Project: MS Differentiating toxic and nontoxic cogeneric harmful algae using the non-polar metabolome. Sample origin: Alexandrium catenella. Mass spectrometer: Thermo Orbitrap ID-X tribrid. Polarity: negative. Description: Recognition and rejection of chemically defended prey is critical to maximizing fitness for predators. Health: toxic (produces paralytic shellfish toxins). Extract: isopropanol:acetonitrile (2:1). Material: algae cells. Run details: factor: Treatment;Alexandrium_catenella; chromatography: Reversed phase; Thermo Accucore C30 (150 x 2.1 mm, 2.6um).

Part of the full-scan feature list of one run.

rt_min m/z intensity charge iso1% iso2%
2.52 815.508 2.3e5 1 47 -
2.52 481.427 1.7e5 1 42 -
2.52 659.391 1.2e5 - - -
2.52 194.989 9.2e4 - - -
2.52 835.521 9.1e4 - - -
2.52 451.039 8.9e4 - - -
2.52 244.986 8.6e4 - - -
2.53 327.290 3.2e5 1 23 -
2.53 1109.171 1.8e5 - - -
2.53 819.503 1.0e5 - - -
2.53 226.995 9.4e4 - - -
2.53 351.008 8.5e4 - - -
2.54 772.454 5.6e5 1 54 -
2.54 299.099 3.0e5 - - -
2.54 847.594 2.4e5 1 48 -
2.54 709.394 1.9e5 1 46 -
2.54 1465.970 1.8e5 - - -
2.54 471.312 1.7e5 - - -
2.54 291.008 1.7e5 - - -
2.54 373.010 1.7e5 - - -
2.54 1137.586 1.5e5 1 86 -
2.54 681.458 1.4e5 - - -
2.54 840.442 1.3e5 1 68 -
2.54 323.013 1.3e5 - - -
2.54 391.001 1.3e5 - - -
2.54 488.266 1.2e5 - - -
2.54 487.020 1.1e5 - - -
2.54 241.011 1.1e5 - - -
2.54 387.026 1.0e5 - - -
2.54 519.027 1.0e5 - - -
2.54 337.029 9.5e4 - - -
2.54 503.360 9.1e4 - - -
2.55 655.442 3.6e5 1 36 -
2.55 855.595 2.5e5 1 56 -
2.55 521.328 1.7e5 1 54 -
2.55 508.283 1.4e5 - - -
2.55 355.019 1.4e5 - - -
2.55 423.007 1.3e5 - - -
2.55 917.543 1.3e5 - - -
2.55 874.569 1.3e5 1 39 -
2.55 351.186 1.3e5 - - -
2.55 995.192 1.2e5 - - -
2.55 971.502 1.2e5 1 70 -
2.55 465.018 1.1e5 - - -
2.55 876.548 1.0e5 - - -
2.55 497.025 1.0e5 - - -
2.55 687.393 9.7e4 - - -
2.55 353.183 9.1e4 - - -
2.55 541.376 8.6e4 - - -
2.56 499.365 5.0e5 1 24 -
2.56 327.254 1.2e5 - - -
2.57 927.509 3.4e5 - - -
2.57 961.518 1.6e5 1 54 -
2.57 789.402 9.7e4 - - -
2.58 895.551 3.3e5 1 56 -
2.58 837.593 2.7e5 - - -
2.58 829.475 2.4e5 - - -
2.58 675.424 2.4e5 1 48 30
2.58 941.556 2.3e5 1 60 -
2.58 684.451 1.9e5 1 46 -
2.58 666.495 1.5e5 1 49 -
2.58 1055.533 1.3e5 - - -
2.58 685.435 1.3e5 - - -
2.58 681.413 1.2e5 - - -
2.58 898.552 1.1e5 - - -
2.58 721.455 1.1e5 - - -
2.58 919.548 1.0e5 - - -
2.58 1971.027 9.1e4 1 118 -
2.58 705.458 8.3e4 - - -
2.59 990.507 5.3e5 1 54 -
2.59 836.590 2.8e5 - - -
2.59 685.407 2.5e5 1 40 -
2.59 1091.578 2.4e5 1 58 -
2.59 641.380 2.0e5 1 41 -
2.59 772.558 2.0e5 1 63 -
2.59 761.467 1.9e5 1 47 -
2.59 505.337 1.5e5 - - -
2.59 709.432 1.4e5 1 72 -
2.59 881.575 1.3e5 - - -
2.59 703.443 1.1e5 - - -
2.59 837.456 1.1e5 - - -
2.59 584.359 1.1e5 - - -
2.59 653.381 1.1e5 - - -
2.59 795.436 1.0e5 - - -
2.59 497.422 8.4e4 - - -
2.59 483.418 8.4e4 - - -
2.59 562.414 5.2e5 1 52 -
2.59 897.505 4.9e5 1 54 -
2.59 655.421 4.7e5 1 56 -
2.59 783.457 3.3e5 1 25 -
2.59 978.531 2.7e5 - - -
2.59 889.584 2.5e5 1 83 -
2.59 173.435 2.5e5 - - -
2.59 839.564 2.4e5 1 62 -
2.59 508.365 2.3e5 - - -
2.59 671.328 1.6e5 - - -
2.59 999.514 1.4e5 - - -
2.59 1045.588 1.3e5 - - -
2.59 739.418 1.2e5 - - -
2.59 1033.575 1.1e5 1 58 -
2.59 701.427 1.0e5 - - -
2.59 693.437 9.9e4 - - -
2.59 525.381 9.8e4 - - -
2.60 810.516 3.3e5 - - -
2.60 881.510 3.0e5 1 62 -
2.60 767.451 2.5e5 1 32 -
2.60 574.414 2.0e5 - - -
2.60 829.532 1.9e5 - - -
2.60 299.259 1.6e5 - - -
2.60 828.549 1.2e5 - - -
2.60 982.217 1.2e5 - - -
2.60 639.447 1.1e5 - - -
2.60 967.570 1.1e5 - - -
2.60 964.929 1.1e5 - - -
2.61 475.328 4.8e5 1 29 -
2.61 423.385 4.5e5 1 22 -
2.61 757.397 4.0e5 1 47 32
2.61 679.383 3.8e5 - - -
2.61 459.363 3.6e5 1 32 -
2.61 425.400 1.1e5 - - -
2.61 1325.655 1.0e5 1 44 -
2.61 485.433 9.7e4 - - -
2.61 678.495 8.6e4 - - -
2.62 1162.920 3.1e5 - - -
2.62 477.344 2.1e5 - - -
2.62 1009.209 1.9e5 1 48 -
2.62 879.494 1.8e5 - - -
2.62 439.391 1.2e5 - - -
2.62 469.030 1.1e5 - - -
2.62 729.461 1.1e5 - - -
2.62 250.995 9.3e4 - - -
2.62 262.995 9.2e4 - - -
2.63 375.315 5.6e5 - - -
2.63 159.975 4.1e5 - - -
2.63 499.322 3.2e5 - - -
2.63 1859.045 2.6e5 - - -
2.63 929.522 2.3e5 - - -
2.63 377.312 2.0e5 - - -
2.63 870.596 1.8e5 - - -
2.63 600.430 1.4e5 - - -
2.63 437.023 9.8e4 - - -
2.63 493.427 8.8e4 - - -
2.63 453.395 8.3e4 - - -
2.64 729.178 3.1e5 1 60 -
2.64 1045.527 2.7e5 - - -
2.64 664.479 1.9e5 - - -
2.64 356.158 1.3e5 - - -
2.64 447.333 9.3e4 - - -
2.64 853.477 8.8e4 1 81 -
2.65 992.522 2.7e5 1 75 -
2.65 1014.535 2.6e5 1 76 -
2.65 984.260 2.0e5 - - -
2.65 890.531 1.8e5 - - -
2.65 966.917 1.8e5 - - -
2.65 967.909 8.2e4 - - -
2.66 255.233 1.6e5 - - -
2.67 1185.768 1.5e5 - - -
2.67 902.549 1.5e5 - - -
2.67 597.391 1.5e5 - - -
2.67 770.543 8.8e4 - - -
2.68 721.420 2.6e5 1 49 -
2.68 998.540 2.3e5 1 53 -
2.68 1327.670 8.8e4 1 98 -
2.69 735.450 2.3e5 1 34 -
2.69 168.836 1.8e5 - - -
2.69 172.830 1.6e5 - - -
2.69 685.489 1.3e5 - - -
2.69 755.474 8.8e4 - - -
2.70 170.833 2.1e5 - - -
2.70 1975.057 1.3e5 - - -
2.70 769.466 1.3e5 - - -
2.70 231.932 1.3e5 - - -
2.70 962.933 8.3e4 - - -
2.70 409.311 4.9e5 1 41 -
2.70 1017.471 3.2e5 1 60 22
2.70 838.605 3.2e5 1 64 -
2.70 669.458 1.8e5 - - -
2.70 397.332 1.3e5 - - -
2.70 423.007 1.1e5 - - -
2.70 156.066 8.9e4 - - -
2.71 836.532 4.6e5 1 72 -
2.71 511.311 3.7e5 1 37 -
2.71 792.527 2.4e5 1 60 -
2.71 405.299 2.2e5 - - -
2.71 827.424 1.9e5 - - -
2.71 1212.916 1.8e5 - - -
2.71 676.464 1.6e5 - - -
2.71 508.233 1.4e5 - - -
2.71 908.647 1.3e5 - - -
2.71 581.369 1.2e5 - - -
2.71 920.611 1.1e5 1 62 -
2.71 627.401 1.1e5 - - -
2.71 259.002 1.0e5 - - -
2.71 503.390 1.0e5 - - -
2.71 355.019 1.0e5 - - -
2.71 626.446 9.7e4 - - -
2.71 867.494 9.6e4 - - -
2.71 643.396 9.3e4 - - -
2.71 883.590 9.0e4 - - -
2.72 922.569 4.4e5 1 73 -
2.72 623.393 3.7e5 1 24 -
2.72 488.339 2.8e5 - - -
2.72 481.354 2.6e5 1 36 -
2.72 1303.670 2.5e5 1 83 41
2.72 522.381 2.4e5 1 36 -
2.72 839.520 2.2e5 1 49 -
2.72 156.981 2.1e5 - - -
2.72 1296.826 2.0e5 - - -
2.72 431.299 1.8e5 - - -
2.72 774.574 1.8e5 1 51 -
2.72 719.453 1.4e5 - - -
2.72 774.516 1.4e5 - - -
2.72 853.580 1.2e5 - - -
2.72 325.184 1.2e5 - - -
2.72 936.606 9.9e4 - - -
2.73 159.975 4.3e5 - - -
2.73 809.449 3.8e5 1 57 -
2.73 858.574 3.4e5 - - -
2.73 780.522 3.1e5 - - -
2.73 649.408 3.0e5 - - -
2.73 732.434 2.1e5 - - -
2.73 836.509 2.0e5 1 61 -
2.73 668.511 2.0e5 - - -
2.73 727.418 1.9e5 - - -
2.73 1165.617 1.7e5 1 87 -
2.73 624.456 1.6e5 - - -
2.73 837.548 1.5e5 1 48 -
2.73 382.174 1.4e5 - - -
2.73 854.564 1.1e5 - - -
2.73 689.466 1.0e5 - - -
2.73 695.391 1.0e5 - - -
2.73 551.470 1.0e5 - - -
2.73 867.559 9.1e4 - - -
2.74 876.585 5.6e5 1 58 -
2.74 637.385 4.2e5 1 35 -
2.74 1741.999 4.0e5 1 111 -
2.74 699.423 2.8e5 - - -
2.74 1023.224 2.4e5 - - -
2.74 869.506 1.9e5 - - -
2.74 738.456 1.5e5 - - -
2.75 507.222 3.2e5 - - -
2.75 785.452 3.0e5 1 56 -
2.75 443.368 2.5e5 - - -
2.75 697.407 2.5e5 - - -
2.75 1645.918 2.1e5 - - -
2.76 857.505 2.9e5 - - -
2.76 1723.009 2.2e5 - - -
2.76 798.915 1.4e5 - - -
2.77 1173.762 5.5e5 1 101 42
2.77 804.926 4.1e5 - - -
2.77 173.436 3.6e5 - - -
2.77 818.083 3.6e5 - - -
2.77 765.445 2.8e5 1 54 -
2.77 509.277 2.6e5 - - -
2.77 805.916 2.0e5 - - -
2.77 819.097 2.0e5 - - -
2.77 955.543 1.7e5 - - -
2.77 824.310 1.4e5 - - -
2.77 675.431 1.1e5 - - -
2.78 202.993 2.4e5 - - -
2.78 273.187 1.9e5 - - -
2.78 862.596 1.9e5 - - -
2.78 1568.905 1.6e5 - - -
2.78 843.548 8.8e4 - - -
2.79 1722.009 2.0e5 - - -
2.79 1692.989 1.9e5 - - -
2.79 858.509 1.7e5 - - -
2.79 1850.216 1.4e5 - - -
2.80 173.435 4.2e5 - - -
2.80 457.402 3.7e5 - - -
2.80 991.521 1.9e5 - - -
2.80 866.470 1.9e5 1 84 -
2.80 1365.976 1.7e5 - - -
2.80 1265.982 1.1e5 - - -
2.80 853.475 1.0e5 - - -
2.81 623.453 4.8e5 - - -
2.81 682.526 4.7e5 1 58 -
2.81 666.495 4.1e5 - - -
2.81 839.459 3.6e5 1 40 -
2.81 923.447 2.7e5 1 66 -
2.81 1646.923 2.2e5 - - -
2.81 683.474 2.2e5 - - -
2.81 772.558 1.2e5 - - -
2.82 1069.536 2.4e5 - - -
2.82 1000.674 2.0e5 - - -
2.82 869.564 1.8e5 - - -
2.82 293.176 1.2e5 - - -
2.82 642.458 1.1e5 - - -
2.82 156.066 8.4e4 - - -
2.82 915.600 2.7e5 1 68 -
2.82 299.099 1.9e5 - - -
2.82 505.333 1.4e5 - - -
2.82 523.474 1.4e5 - - -
2.83 801.480 4.9e5 1 54 -
2.83 744.527 2.5e5 1 62 -
2.83 645.422 2.3e5 - - -
2.84 1161.589 2.6e5 1 112 -
2.84 634.472 1.8e5 - - -
2.84 1823.121 1.6e5 - - -
2.85 995.533 2.8e5 1 82 -
2.85 1821.116 1.3e5 - - -
2.86 957.542 3.2e5 1 46 30
2.86 1726.041 2.9e5 1 86 51
2.86 586.384 2.7e5 - - -
2.86 723.436 2.0e5 - - -
2.86 994.578 1.5e5 - - -
2.87 1117.542 3.8e5 - - -
2.87 767.474 2.6e5 1 64 -
2.87 862.487 2.6e5 - - -
2.87 690.371 2.2e5 - - -
2.87 883.475 1.9e5 - - -
2.87 1850.220 1.5e5 - - -
2.87 582.643 1.4e5 - - -
2.87 189.100 9.7e4 - - -
2.88 443.248 3.1e5 - - -
2.88 459.327 2.7e5 - - -
2.88 594.550 2.4e5 - - -
2.88 1012.672 1.7e5 - - -
2.89 762.516 5.4e5 1 54 -
2.89 911.499 5.1e5 1 52 25
2.89 655.388 4.8e5 1 43 -
2.89 1015.564 4.3e5 1 65 -
2.89 1272.866 3.8e5 - - -
2.89 861.483 2.6e5 - - -
2.89 761.488 2.0e5 - - -
2.90 842.515 2.6e5 - - -
2.90 1226.964 1.5e5 - - -
2.90 844.512 1.4e5 - - -
2.91 580.339 4.7e5 1 47 -
2.91 173.436 4.4e5 - - -
2.91 1118.545 3.0e5 1 68 -
2.91 732.527 1.5e5 - - -
2.91 831.473 1.4e5 - - -
2.91 739.479 1.4e5 - - -
2.91 463.022 1.1e5 - - -
2.91 170.833 1.0e5 - - -
2.92 803.197 4.9e5 1 59 42
2.92 1720.018 4.8e5 1 78 55
2.92 950.601 2.7e5 1 79 -
2.92 868.514 2.5e5 - - -
2.92 924.642 2.1e5 1 64 -
2.92 639.447 2.1e5 - - -
2.92 658.433 1.9e5 - - -
2.92 833.484 1.8e5 - - -
2.92 817.433 1.5e5 - - -
2.92 239.060 9.3e4 - - -
2.92 469.030 8.8e4 - - -
2.93 625.385 4.6e5 1 44 -
2.93 958.823 3.9e5 - - -
2.93 811.489 3.2e5 1 49 -
2.93 197.808 2.2e5 - - -
2.93 195.811 1.9e5 - - -
2.93 711.423 1.3e5 - - -
2.93 1529.933 1.3e5 - - -
2.93 1566.967 8.6e4 - - -
2.93 616.461 5.2e5 1 40 -
2.93 927.533 2.1e5 1 63 -
2.93 1352.906 1.6e5 - - -
2.93 487.395 1.6e5 - - -
2.93 889.536 1.5e5 - - -
2.93 345.104 1.3e5 - - -
2.93 204.989 1.2e5 - - -
2.93 763.479 1.1e5 - - -
2.93 678.495 1.1e5 - - -
2.93 747.485 1.0e5 - - -
2.93 976.537 9.1e4 - - -
2.93 437.023 8.9e4 - - -
2.94 299.099 2.6e5 - - -
2.94 829.439 2.6e5 1 56 -
2.94 999.536 2.1e5 1 60 -
2.94 772.491 1.7e5 - - -
2.94 1262.913 1.5e5 - - -
2.94 355.285 1.2e5 - - -
2.94 332.998 9.0e4 - - -
2.94 419.032 8.5e4 - - -
2.95 403.346 4.0e5 1 21 33
2.95 527.353 3.9e5 - - -
2.95 876.584 3.1e5 - - -
2.95 159.975 2.3e5 - - -
2.95 462.359 2.0e5 1 33 -
2.95 1099.567 1.9e5 - - -
2.95 894.551 1.2e5 1 59 -
2.95 473.005 1.1e5 - - -
2.95 487.020 1.1e5 - - -
2.95 960.570 1.1e5 - - -
2.95 670.482 9.8e4 - - -
2.95 523.474 9.5e4 - - -
2.95 156.981 9.4e4 - - -
2.95 300.992 8.9e4 - - -
2.95 897.504 8.5e4 - - -
2.95 465.018 8.3e4 - - -
2.96 781.752 4.8e5 1 49 -
2.96 764.532 4.2e5 1 44 -
2.96 789.495 3.9e5 1 53 -
2.96 465.432 3.7e5 1 33 -
2.96 680.511 2.8e5 1 46 -
2.96 481.363 1.8e5 - - -
2.96 770.542 1.6e5 1 53 -
2.96 794.489 1.4e5 1 50 -
2.96 259.002 1.2e5 - - -
